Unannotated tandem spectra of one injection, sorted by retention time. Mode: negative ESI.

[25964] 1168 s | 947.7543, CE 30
190.8225 886
207.3883 837
229.1747 828
339.3398 999
411.5108 867

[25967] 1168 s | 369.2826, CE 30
59.0138 219
60.0277 108
80.9432 93
99.0091 181
369.2867 999

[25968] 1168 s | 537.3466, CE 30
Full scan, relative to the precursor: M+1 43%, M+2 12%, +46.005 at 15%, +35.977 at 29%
59.0139 999
244.1744 301
260.1679 279
380.3428 278
477.3264 905

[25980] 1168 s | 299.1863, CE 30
59.0139 794
87.0089 515
217.0023 999

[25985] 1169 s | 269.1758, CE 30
79.0765 374
269.1771 999

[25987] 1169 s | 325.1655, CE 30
59.0138 999
92.0168 625
92.0241 555
135.9786 606
277.9310 570
320.3477 764

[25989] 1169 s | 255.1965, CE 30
173.0452 74
255.1986 999

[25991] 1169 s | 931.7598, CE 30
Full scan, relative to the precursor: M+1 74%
125.1561 910
128.0502 834
132.9674 933
138.0356 825
155.0086 828
234.8220 920
266.8121 871
270.8682 989
490.5219 999
551.9450 955
628.8090 857
629.7252 938
708.7334 869
710.3363 978
742.8582 832
777.4885 839
799.9999 915
844.2066 891
863.7571 845
871.9338 854
882.7829 917
921.1198 895

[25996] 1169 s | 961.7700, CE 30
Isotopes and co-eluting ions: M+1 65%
221.1565 787
449.5484 847
485.2891 842
539.1049 999

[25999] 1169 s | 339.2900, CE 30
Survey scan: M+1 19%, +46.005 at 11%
87.0087 107
178.9113 90
339.2884 999

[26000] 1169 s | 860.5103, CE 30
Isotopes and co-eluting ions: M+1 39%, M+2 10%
118.6907 803
259.4596 766
434.4448 999
803.8830 963

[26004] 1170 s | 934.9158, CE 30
136.9252 94
283.2647 999
650.6481 209

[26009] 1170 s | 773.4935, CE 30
121.0293 834
152.9964 248
207.0730 69
303.2336 927
304.2365 144
305.2485 999
306.2521 67

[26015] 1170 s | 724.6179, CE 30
249.2228 50
269.2498 111
281.2483 152
298.2762 60
365.3781 222
378.3834 76
393.3751 67
395.4038 55
410.4003 156
411.3845 665
420.4220 119
421.4247 216
422.4279 152
436.4173 85
454.4261 418
466.4275 280
632.6276 92
634.6400 89
663.6493 330
664.6517 999
664.7956 60
706.6714 84

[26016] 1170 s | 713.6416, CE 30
100.0016 157
192.9213 181
285.3045 166
408.4114 180
427.7521 165
519.7639 170
651.6551 253
653.6539 999
675.2287 175

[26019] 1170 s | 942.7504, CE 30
227.2036 424
241.2171 999
302.8852 398

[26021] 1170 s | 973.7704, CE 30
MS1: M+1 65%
138.1003 782
752.4106 999

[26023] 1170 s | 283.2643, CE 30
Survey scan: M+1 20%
283.1976 10
283.2643 999
283.3300 6
283.3459 7

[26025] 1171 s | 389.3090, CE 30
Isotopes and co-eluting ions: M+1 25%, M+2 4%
59.0138 999
195.2301 11
369.2837 24

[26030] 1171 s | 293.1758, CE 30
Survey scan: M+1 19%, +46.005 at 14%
61.9882 226
193.1604 999
249.1864 679
293.1780 616

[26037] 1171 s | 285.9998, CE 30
53.0188 112
59.0138 999
123.8622 131
128.9236 112
225.9770 188

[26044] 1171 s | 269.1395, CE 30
206.1625 999

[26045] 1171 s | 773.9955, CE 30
113.8736 70
121.0292 118
152.9967 262
303.2338 661
304.2370 185
305.2489 999
305.2900 111
306.2530 152
439.2248 97
644.9775 85

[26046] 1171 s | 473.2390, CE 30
59.0139 999
84.5998 189
154.7166 154

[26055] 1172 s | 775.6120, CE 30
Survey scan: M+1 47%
100.9777 114
198.9791 110
678.4583 115
715.5930 999
716.5926 241

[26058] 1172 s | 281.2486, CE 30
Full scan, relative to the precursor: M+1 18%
157.0933 12
281.2485 999

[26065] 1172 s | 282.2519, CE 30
70.9468 60
131.8892 57
144.8782 60
201.0260 115
282.2515 999

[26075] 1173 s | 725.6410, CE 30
88.0404 76
269.2486 250
270.2522 179
281.2479 252
282.2508 179
298.2740 102
299.2793 76
365.3791 336
366.3826 387
394.3769 76
410.4011 154
411.3854 766
412.3879 999
436.4178 90
437.4182 136
454.4270 390
455.4301 707
466.4263 318
467.4302 565
665.6561 249
689.6652 97
707.6783 180

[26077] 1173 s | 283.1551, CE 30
59.0136 999

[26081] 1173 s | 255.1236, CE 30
173.0455 999
255.1230 559

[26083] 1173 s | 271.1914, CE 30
59.0138 721
73.0295 479
87.0089 507
211.9197 683
227.1299 540
271.1934 999

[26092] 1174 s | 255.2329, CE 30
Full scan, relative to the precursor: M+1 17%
87.0088 7
255.2327 999

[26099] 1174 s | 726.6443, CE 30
269.2486 237
270.2499 214
282.2521 295
283.2550 110
298.2766 125
365.3770 210
366.3818 394
367.3864 233
410.4020 108
411.3903 506
412.3892 999
413.3913 688
437.4146 135
454.4254 335
455.4325 645
456.4300 435
466.4264 204
467.4309 483
468.4376 416
666.6606 231
690.6534 115
708.6797 211

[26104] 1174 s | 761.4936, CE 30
152.9958 339
255.7896 42
277.2187 41
279.2344 340
281.2483 324
282.2543 71
303.2330 682
304.2371 92
305.2486 999
306.2536 111
339.0779 42
417.2403 53
441.2446 60
616.1711 45
686.1193 41
724.6803 198
725.6825 286

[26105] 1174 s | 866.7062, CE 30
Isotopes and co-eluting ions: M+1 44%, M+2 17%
141.0167 999
147.0100 80
258.1105 78
274.2192 77
408.6824 92
497.6507 80
572.8292 107
660.4528 96
724.6832 171
827.3159 101

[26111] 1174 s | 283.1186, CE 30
282.2514 12
283.1985 9
283.2643 999

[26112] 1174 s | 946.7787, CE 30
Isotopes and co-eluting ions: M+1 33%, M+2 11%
188.7301 187
283.2632 999
308.4968 169
401.2180 183

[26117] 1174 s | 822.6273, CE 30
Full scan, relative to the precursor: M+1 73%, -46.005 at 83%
100.9335 999
158.9760 744
175.0477 456
362.3038 492
805.0083 521

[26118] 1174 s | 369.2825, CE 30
59.0139 237
99.0090 174
116.9683 118
314.0866 148
369.2846 999

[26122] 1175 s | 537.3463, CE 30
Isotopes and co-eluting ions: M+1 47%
59.0139 999
83.3364 266
144.8703 273
214.6510 349
477.3284 447

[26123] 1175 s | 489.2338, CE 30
53.9391 313
59.0139 999
83.8927 368
105.9513 385
108.0827 415
112.9862 371
150.1667 358
160.8106 361
195.8827 354

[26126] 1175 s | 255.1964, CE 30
255.1989 59
255.2327 999

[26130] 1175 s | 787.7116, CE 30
108.6374 240
116.6954 223
233.5772 217
267.2363 283
379.6051 223
726.6973 257
727.6918 999

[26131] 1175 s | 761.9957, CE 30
152.9951 299
167.8233 43
178.9187 47
279.2320 359
281.2486 355
303.2327 760
304.2361 126
305.2485 999
306.2530 148
725.6868 108

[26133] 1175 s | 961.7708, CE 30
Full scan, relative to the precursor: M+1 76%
166.2162 839
236.8891 999
380.7632 997
387.7520 822
458.2756 773

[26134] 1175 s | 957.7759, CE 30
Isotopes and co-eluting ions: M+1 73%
100.0900 450
114.1334 453
149.0127 529
167.8951 494
198.8808 444
215.1870 449
251.9472 477
269.2497 999
281.2491 543
361.4482 500
382.6715 538
438.9100 559
536.4272 441
576.6555 488
620.8511 473
723.6215 516
731.0136 465
820.3654 534
854.7731 452
909.9927 492
945.0471 466
957.7732 475

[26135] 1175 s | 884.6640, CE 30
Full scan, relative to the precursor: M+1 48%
100.9332 999
142.8653 235
158.9760 671
430.4904 250
706.6161 224
725.9348 250

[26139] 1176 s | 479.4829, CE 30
59.0139 172
61.9884 365
361.4283 153
479.4881 999

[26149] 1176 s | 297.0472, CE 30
59.0140 617
121.0294 999
137.9098 574
201.9077 704
297.0466 620

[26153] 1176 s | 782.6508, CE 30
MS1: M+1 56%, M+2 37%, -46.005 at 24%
125.5986 176
301.1649 189
324.2552 999

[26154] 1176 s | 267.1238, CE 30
215.9771 999

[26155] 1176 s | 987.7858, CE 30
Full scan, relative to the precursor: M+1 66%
110.5712 999
150.7836 974
188.4026 992
214.6099 898
277.7086 847

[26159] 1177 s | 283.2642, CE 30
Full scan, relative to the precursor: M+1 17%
283.1980 9
283.2642 999
283.3301 6
283.3464 7

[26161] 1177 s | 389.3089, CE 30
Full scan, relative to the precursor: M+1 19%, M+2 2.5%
59.0138 999
61.9884 16
87.0094 14
369.2826 14

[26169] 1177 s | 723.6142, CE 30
223.2069 87
281.2499 129
377.3813 102
411.3862 181
420.4240 253
421.4265 259
454.4276 83
466.4271 140
631.6194 79
632.6394 94
633.6374 88
662.6556 297
662.8026 61
663.6503 999
664.6601 349

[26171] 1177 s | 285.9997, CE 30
59.0137 999
163.8214 122
201.9782 136

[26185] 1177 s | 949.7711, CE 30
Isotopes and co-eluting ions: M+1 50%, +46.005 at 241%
117.7720 999
127.4545 804

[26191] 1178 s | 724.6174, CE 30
100.9332 14
225.2227 28
269.2503 36
281.2492 35
286.2759 17
298.2743 19
365.3801 49
377.3800 38
395.3910 48
410.4009 27
411.3849 129
420.4205 206
421.4231 27
436.4172 47
452.4102 22
454.4266 85
466.4289 54
616.6403 52
632.6337 85
664.6614 999
664.8138 13
665.6625 101

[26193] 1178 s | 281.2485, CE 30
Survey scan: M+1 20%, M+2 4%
281.1411 6
281.1828 9
281.2486 999
281.3301 7

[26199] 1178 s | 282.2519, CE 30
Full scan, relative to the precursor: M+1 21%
52.0223 54
60.1422 63
73.1997 59
78.5067 67
97.7497 57
98.4329 68
111.0327 66
225.4828 61
227.6255 66
282.2515 999

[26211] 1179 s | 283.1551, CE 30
283.1985 9
283.2642 999
283.3470 8

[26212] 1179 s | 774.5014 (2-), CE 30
152.9953 104
166.7931 21
292.0708 18
294.2201 18
303.2325 309
304.2372 77
305.2033 21
305.2143 17
305.2486 999
305.2938 28
306.2513 147
306.2884 17
307.2615 33
439.2276 64
441.2403 130
442.2430 25
715.5925 34

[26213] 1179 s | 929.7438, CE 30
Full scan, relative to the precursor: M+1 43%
181.0001 508
239.1650 474
503.2178 999

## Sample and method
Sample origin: Caenorhabditis elegans
Mass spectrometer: Thermo Orbitrap ID-X Tribrid
Method: negative mode lipidomics, C18
Medium: NGM plates with OP50, 51 mM NaCl
Material: whole worms (day 1 adults)
Genotype: wild type
Time: day 1 adult
This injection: sample source: C.Elegans tissue
Project: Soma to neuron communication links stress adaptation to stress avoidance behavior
